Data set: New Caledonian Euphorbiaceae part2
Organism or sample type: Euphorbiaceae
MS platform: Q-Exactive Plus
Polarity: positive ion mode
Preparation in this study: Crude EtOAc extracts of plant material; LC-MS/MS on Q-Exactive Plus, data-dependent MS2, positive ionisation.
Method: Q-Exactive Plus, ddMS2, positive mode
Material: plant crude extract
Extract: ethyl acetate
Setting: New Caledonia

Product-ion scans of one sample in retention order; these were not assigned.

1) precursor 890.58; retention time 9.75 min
strong (>30%): 551.2565 532.2422 550.2523 533.2454 504.2474 611.2767 505.2518 610.2732 593.2665 560.2371 561.2395 592.2631 549.2479 503.2435 477.2188 552.2615 531.2384 522.2635 516.2460 517.2513 523.2658
medium (5-30%): 476.2129

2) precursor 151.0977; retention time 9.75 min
strong (>30%): 151.0979 111.0795 110.0717
medium (5-30%): 124.0871 109.0766 134.0714 68.0502 69.0454 83.0610 67.0297 84.0562 82.0657 135.0919 97.0765
weak (<5%): 122.0714 95.0609 93.0452 123.0919 68.0332

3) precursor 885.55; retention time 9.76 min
strong (>30%): 547.2345 503.2454 607.2555
medium (5-30%): 549.2504 579.2624 501.2296 548.2407 608.2626 475.2092 521.2610 534.2255 519.2445 502.2411 491.2021 535.2380 606.2477 477.2239 575.2292 531.2419 487.2112
weak (<5%): 546.2273 520.2502

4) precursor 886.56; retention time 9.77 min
strong (>30%): 531.2399 549.2502 503.2450 609.2712 591.2609 559.2345 521.2599 515.2451 475.2123
medium (5-30%): 548.2414 547.2344 485.2342 550.2578 608.2634 577.2451 477.2259 563.2664 536.2421 535.2319 502.2373 541.2244 517.2232

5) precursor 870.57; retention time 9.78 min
strong (>30%): 533.2552 593.2762 592.2684
medium (5-30%): 459.2179 519.2392 460.2246 531.2394
weak (<5%): 532.2457 492.2523

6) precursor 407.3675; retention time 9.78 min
strong (>30%): 177.1640 95.0860 121.1016 407.3679 109.1017 137.1329 269.2270 123.1171 81.0705 163.1483 135.1170 107.0860 133.1013 175.1483
medium (5-30%): 69.0705 203.1793 201.1635 149.1326 283.2422 111.1171 119.0859 161.1325

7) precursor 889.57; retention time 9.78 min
strong (>30%): 550.2540 532.2432 504.2486 610.2743 549.2482 560.2380 503.2445 592.2640 531.2404 551.2588 522.2631 609.2703 559.2344 476.2144 516.2477 533.2470
medium (5-30%): 591.2603 505.2538 611.2787 593.2674 477.2211 521.2597

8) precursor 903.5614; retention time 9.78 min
strong (>30%): 519.2410 565.2448 592.2684 531.2409 533.2584 537.2549 459.2182 520.2465 566.2487 491.2005 503.2502 547.2342
medium (5-30%): 591.2639 460.2258 597.2720 625.2643 492.2124 505.2237 564.2352 501.2334 593.2551 607.2542

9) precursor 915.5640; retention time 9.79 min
strong (>30%): 549.2504 577.2455 531.2397 609.2709 591.2605 608.2635 637.2661
medium (5-30%): 532.2436 578.2487 550.2533 592.2657 535.2349 475.2104 610.2759 503.2498 533.2581 548.2424 476.2186 559.2346 459.2170 607.2582 638.2682

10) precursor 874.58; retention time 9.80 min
strong (>30%): 594.2784 595.2822 534.2582 535.2614 593.2740 533.2551
medium (5-30%): 596.2850 536.2641 461.2266 460.2216 462.2331 592.2676 459.2186 521.2457 520.2418

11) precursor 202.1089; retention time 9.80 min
strong (>30%): 161.0823
medium (5-30%): 202.1089 120.0560 93.0452 79.0297 162.0883 134.0714
weak (<5%): 179.0928 121.0644 175.0981

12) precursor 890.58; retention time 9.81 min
strong (>30%): 550.2532 551.2576 532.2432 533.2464 504.2483 611.2776 610.2743 505.2523 593.2672 561.2410 560.2378 592.2641 549.2488 522.2634 503.2446 523.2667 477.2199 516.2479 552.2621 476.2153 531.2404
medium (5-30%): 517.2521

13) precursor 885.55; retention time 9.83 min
strong (>30%): 547.2346 503.2456 607.2559
medium (5-30%): 549.2506 579.2627 548.2401 501.2304 608.2625 475.2093 521.2604 534.2261 519.2426 535.2366 502.2404 606.2471 575.2299 477.2224 531.2410 491.2022 520.2495 504.2521 487.2106

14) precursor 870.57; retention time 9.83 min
strong (>30%): 533.2549 593.2759 592.2681
medium (5-30%): 459.2177 519.2385 531.2395 460.2241 532.2451

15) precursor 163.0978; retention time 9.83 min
strong (>30%): 122.0715 163.0978 54.0346 81.0453 136.0870
medium (5-30%): 113.9640 95.0609 121.0643 123.0803 121.0764 72.9378
weak (<5%): 82.0531 80.0375 140.0822

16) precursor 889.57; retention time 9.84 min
strong (>30%): 550.2544 532.2434 504.2490 610.2750 592.2643 560.2386 549.2494 531.2399 503.2453 551.2589 609.2712 522.2633 516.2490
medium (5-30%): 533.2465 559.2350 476.2143 591.2625 515.2454 611.2776 593.2654 521.2612 505.2546

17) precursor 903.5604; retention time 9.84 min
strong (>30%): 519.2414 565.2460 531.2402 592.2706 533.2583 537.2541 520.2465 491.2018 459.2196
medium (5-30%): 566.2495 503.2520 63.9506 591.2632 547.2355 625.2674 597.2726 460.2262 492.2129 501.2320 564.2327 532.2501 505.2263

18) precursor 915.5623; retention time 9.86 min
strong (>30%): 577.2448 549.2502 609.2706 531.2398 591.2603 608.2623 637.2659
medium (5-30%): 578.2484 550.2538 532.2422 475.2120 535.2338 592.2661 548.2413 610.2741 503.2457 476.2182 459.2173 559.2354 533.2567 515.2446 638.2698

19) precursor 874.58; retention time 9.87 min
strong (>30%): 594.2791 595.2827 534.2589 535.2618 593.2747
medium (5-30%): 533.2560 596.2852 536.2653 460.2228 461.2271 462.2339 592.2697
weak (<5%): 521.2458 493.2561 459.2180 520.2422

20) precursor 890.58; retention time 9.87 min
strong (>30%): 550.2531 551.2574 532.2430 533.2466 504.2483 611.2777 505.2525 610.2746 593.2673 561.2410 560.2380 592.2644 549.2492 503.2443 522.2640 552.2628 516.2480 523.2667 531.2396
medium (5-30%): 477.2191 517.2516 476.2146

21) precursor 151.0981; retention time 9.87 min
strong (>30%): 151.0981 111.0797 110.0718
medium (5-30%): 109.0767 124.0873 134.0716 67.0298 69.0455 68.0502 83.0610 84.0563 68.0332
weak (<5%): 135.0921 97.0767 122.0716 82.0657 95.0610 123.0922 107.0609

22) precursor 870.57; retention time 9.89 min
strong (>30%): 533.2547 593.2758 592.2679
medium (5-30%): 459.2176 519.2386 460.2241 531.2396
weak (<5%): 532.2454 492.2520

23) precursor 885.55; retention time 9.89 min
strong (>30%): 547.2338 503.2450 607.2547
medium (5-30%): 549.2501 579.2614 548.2397 501.2291 608.2615 475.2087 521.2586 534.2244 519.2409 535.2354 502.2395 487.2096 606.2463 69.0705 491.2029 531.2396 477.2243 575.2291 529.2230

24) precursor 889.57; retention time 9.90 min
strong (>30%): 550.2535 532.2426 610.2743 504.2484 549.2484 592.2638 560.2373 531.2397 503.2443 551.2584 609.2703 522.2625 516.2477 476.2150 533.2470
medium (5-30%): 611.2780 591.2598 559.2336 593.2665 486.2395 505.2529 515.2430

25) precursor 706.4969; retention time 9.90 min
strong (>30%): 495.2663 439.2036
medium (5-30%): 496.2696 383.1411 551.3290 440.2082 57.0707

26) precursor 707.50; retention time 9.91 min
strong (>30%): 495.2661 439.2034 496.2695
medium (5-30%): 440.2071 383.1411 551.3286 57.0707 552.3318

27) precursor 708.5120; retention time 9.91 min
strong (>30%): 495.2661 496.2696 439.2034 440.2068
medium (5-30%): 497.2725 383.1407 551.3287 552.3325 57.0701 384.1440 441.2092

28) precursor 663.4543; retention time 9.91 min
strong (>30%): 439.2030 495.2656 383.1403
medium (5-30%): 57.0706 496.2690 440.2065 327.0768
weak (<5%): 384.1433

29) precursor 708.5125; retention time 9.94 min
strong (>30%): 495.2660 496.2694 439.2034 440.2068
medium (5-30%): 497.2725 383.1407 551.3286 441.2106 57.0707 552.3311 384.1451

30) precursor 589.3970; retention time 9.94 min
strong (>30%): 589.3967 477.2717 533.3345 421.2090
medium (5-30%): 306.1634 289.1368 250.1007 365.1462 478.2745 231.0986 233.0742 309.0833 247.1805 534.3380
weak (<5%): 57.0706 422.2119

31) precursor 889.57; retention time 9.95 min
strong (>30%): 532.2421 550.2532 504.2479 610.2736 549.2484 560.2369 592.2632 531.2388 503.2435 551.2579 609.2685 522.2621 516.2477 533.2467 559.2335
medium (5-30%): 476.2135 611.2760 591.2601 486.2396 515.2428 521.2593 505.2538

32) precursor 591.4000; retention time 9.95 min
strong (>30%): 591.3970 478.2740 534.3368 479.2705 422.2115 535.3334
medium (5-30%): 423.2069 289.1367 306.1630 307.1662 290.1398 250.1005 421.2086 477.2709 251.1043 231.0989 233.0741 247.1807 308.1600 57.0706 291.1329 234.0768

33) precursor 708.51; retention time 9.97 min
strong (>30%): 495.2663 439.2033 496.2697
medium (5-30%): 440.2068 383.1411 551.3292 497.2728 57.0707 441.2108
weak (<5%): 384.1454 552.3326

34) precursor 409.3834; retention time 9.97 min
strong (>30%): 95.0860 137.1326 109.1016 81.0705 123.1171 121.1015 149.1326 135.1170 107.0860 161.1327
medium (5-30%): 163.1482 69.0706 271.2419 147.1169 111.1172 175.1482 133.1015 257.2262 189.1638 177.1641 93.0704 201.1641

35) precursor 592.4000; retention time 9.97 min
strong (>30%): 592.3983 479.2711 535.3347 423.2077 480.2720 536.3348
medium (5-30%): 289.1370 424.2092 306.1634 307.1668 291.1336 308.1609 422.2122 478.2745 290.1400 250.1011 57.0706 533.2551 367.1432 233.0951 251.1043 252.0954

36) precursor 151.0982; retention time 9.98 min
strong (>30%): 151.0980 111.0796 110.0718
medium (5-30%): 124.0873 109.0766 134.0715 68.0502 83.0611 69.0455 84.0562 82.0658
weak (<5%): 67.0299 135.0918 95.0610 97.0767

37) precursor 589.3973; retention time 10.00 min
strong (>30%): 589.3960 477.2711 421.2086 533.3339
medium (5-30%): 289.1365 306.1629 250.1007 365.1472 478.2748
weak (<5%): 231.0989 233.0737 534.3375 309.0839 247.1803 57.0705 422.2106

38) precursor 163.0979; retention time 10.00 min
strong (>30%): 163.0976 122.0714 54.0345 81.0452 136.0869
medium (5-30%): 113.9638 95.0607 121.0761 121.0635 123.0803 72.9376
weak (<5%): 146.0711 140.0819 131.9742 97.0764 107.0858 82.0530

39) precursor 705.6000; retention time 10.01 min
strong (>30%): 495.2661 705.6009 439.2029
medium (5-30%): 551.3315 64.0263 383.1404 64.0301
weak (<5%): 57.0706

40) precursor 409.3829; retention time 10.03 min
strong (>30%): 95.0859 137.1324 109.1014 81.0703 123.1169 149.1324 121.1013 135.1168 107.0858
medium (5-30%): 161.1324 163.1481 147.1167 271.2416 69.0705 111.1169 175.1481 177.1637 133.1010 257.2256 119.0856 93.0702 189.1639

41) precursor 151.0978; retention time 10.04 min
strong (>30%): 151.0977 111.0794 110.0716
medium (5-30%): 124.0871 109.0765 134.0713 68.0501 69.0453 83.0609 67.0297 84.0561 82.0657
weak (<5%): 135.0915 122.0714 97.0764 95.0609 63.9564 93.0452 123.0916 107.0608 68.0331

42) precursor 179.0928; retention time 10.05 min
strong (>30%): 137.0821 56.0138 97.0400 95.0607
medium (5-30%): 179.0930 136.0869 110.0714 138.1024 162.1022 97.0764 68.0501 112.0873 111.0919 137.1073 161.0815 96.0560 122.0715
weak (<5%): 109.0766 134.9562 121.0761 150.9507 120.0559

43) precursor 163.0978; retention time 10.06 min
strong (>30%): 163.0977 122.0715 54.0346 81.0452 136.0869
medium (5-30%): 113.9639 95.0607 72.9377 121.0640 123.0790 131.9743 121.0762 97.0765 140.0816
weak (<5%): 80.0374 112.9668

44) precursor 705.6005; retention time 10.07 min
strong (>30%): 705.6004
medium (5-30%): 495.2649 439.2021
weak (<5%): 383.1365 229.9417 551.3293 109.1018 303.1286 415.2571 246.7859 135.8251 121.1015 95.0854

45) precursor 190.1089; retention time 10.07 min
strong (>30%): 149.0820 190.1081 148.0868 107.0607 150.0902
medium (5-30%): 80.0500 163.0976 173.0824 67.0297 122.0712 108.0563 110.0716 66.0344 111.0793 147.0663 124.0870 81.0452 121.0761 136.0869 109.0763 63.8831 95.0608

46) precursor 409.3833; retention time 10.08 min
strong (>30%): 95.0859 137.1325 109.1014 81.0704 123.1169 149.1324 121.1013 135.1169
medium (5-30%): 163.1481 107.0859 161.1324 69.0705 147.1167 175.1479 111.1169 189.1639 271.2421 308.8070 133.1010 119.0856 93.0705 203.1797

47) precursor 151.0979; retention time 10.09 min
strong (>30%): 151.0976 111.0793 110.0715
medium (5-30%): 124.0870 109.0764 134.0710 69.0453 68.0500 67.0297 83.0608 84.0561 122.0714 82.0656
weak (<5%): 97.0763 95.0607 135.0916 68.0330

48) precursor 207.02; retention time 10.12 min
strong (>30%): 115.9643
medium (5-30%): 137.0822 133.9746
weak (<5%): 95.0607 165.1129 179.0925 148.0865 124.0870 184.0019

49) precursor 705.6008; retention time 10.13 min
strong (>30%): 705.6003
medium (5-30%): 63.8851 495.2660
weak (<5%): 439.2038 298.1073 459.1375

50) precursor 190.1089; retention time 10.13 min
strong (>30%): 149.0820 148.0868 190.1082 107.0607 150.0903 80.0500
medium (5-30%): 122.0716 163.0975 67.0296 173.0817 108.0562 111.0795 66.0345 110.0715 124.0873 121.0763 109.0763 81.0452 147.0666 95.0606 132.0560 167.0065

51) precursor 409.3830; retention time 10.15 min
strong (>30%): 95.0859 137.1325 109.1015 81.0703 123.1170 121.1014 135.1170 149.1327 107.0857
medium (5-30%): 163.1483 69.0704 271.2427 161.1325 111.1171 93.0702 147.1167 308.8077 177.1634 175.1485 314.8176 133.1012 119.0855

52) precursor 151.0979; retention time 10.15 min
strong (>30%): 151.0977 111.0794 110.0716
medium (5-30%): 124.0871 109.0765 134.0713 69.0453 68.0501 83.0609 67.0297 84.0561
weak (<5%): 82.0657 135.0918 95.0609 68.0331

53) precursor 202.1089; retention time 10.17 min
strong (>30%): 161.0821
medium (5-30%): 120.0558 202.1086 162.0876 93.0451
weak (<5%): 134.0713 179.0927 175.0977

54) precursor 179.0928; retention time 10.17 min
strong (>30%): 137.0821 56.0138 97.0400
medium (5-30%): 95.0607 136.0870 179.0929 110.0715 138.1024 162.1026 68.0501 137.1059 97.0765 161.0818 111.0919 155.9747 112.0874 120.0558 96.0560 121.0763
weak (<5%): 56.0501 122.0714 109.0765

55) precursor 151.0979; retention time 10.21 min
strong (>30%): 151.0976 111.0794 110.0715
medium (5-30%): 124.0871 109.0764 134.0712 69.0453 68.0500 83.0609 67.0297 84.0560 110.0834 82.0656
weak (<5%): 95.0609 135.0917 122.0713 93.0450 68.0330 123.0917 97.0764

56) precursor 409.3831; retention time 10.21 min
strong (>30%): 95.0859 137.1324 109.1014 81.0703 123.1169
medium (5-30%): 121.1014 135.1168 149.1323 107.0858 163.1479 69.0705 161.1325 133.1011 147.1166 111.1171 93.0702 203.1794 231.2099 67.0548 83.0861 119.0857 191.1791

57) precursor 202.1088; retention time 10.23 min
strong (>30%): 161.0822
medium (5-30%): 202.1086 120.0558 162.0889 179.0926 93.0451 121.0640
weak (<5%): 134.0714 79.0295 175.0977

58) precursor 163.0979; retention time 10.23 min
strong (>30%): 163.0976 122.0714 54.0345 81.0452 136.0869
medium (5-30%): 113.9638 95.0607 121.0762 121.0636 72.9377 123.0804 97.0764 131.9742
weak (<5%): 146.0712 140.0816 82.0531 80.0374 112.9671

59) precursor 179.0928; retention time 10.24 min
strong (>30%): 137.0821 56.0138 97.0400 95.0607
medium (5-30%): 179.0928 136.0869 138.1024 162.1021 110.0715 97.0763 68.0501 161.0819 112.0873 137.1057 96.0560 155.9741 134.9562 121.0759 120.0557 111.0919
weak (<5%): 109.0763 122.0717

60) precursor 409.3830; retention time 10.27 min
strong (>30%): 95.0859 137.1325 81.0704 109.1015 123.1170 149.1324
medium (5-30%): 121.1013 135.1169 107.0859 231.2107 147.1166 163.1479 161.1321 69.0704 133.1011 271.2421 119.0858 83.0860 111.1169 175.1481 191.1792 308.8076
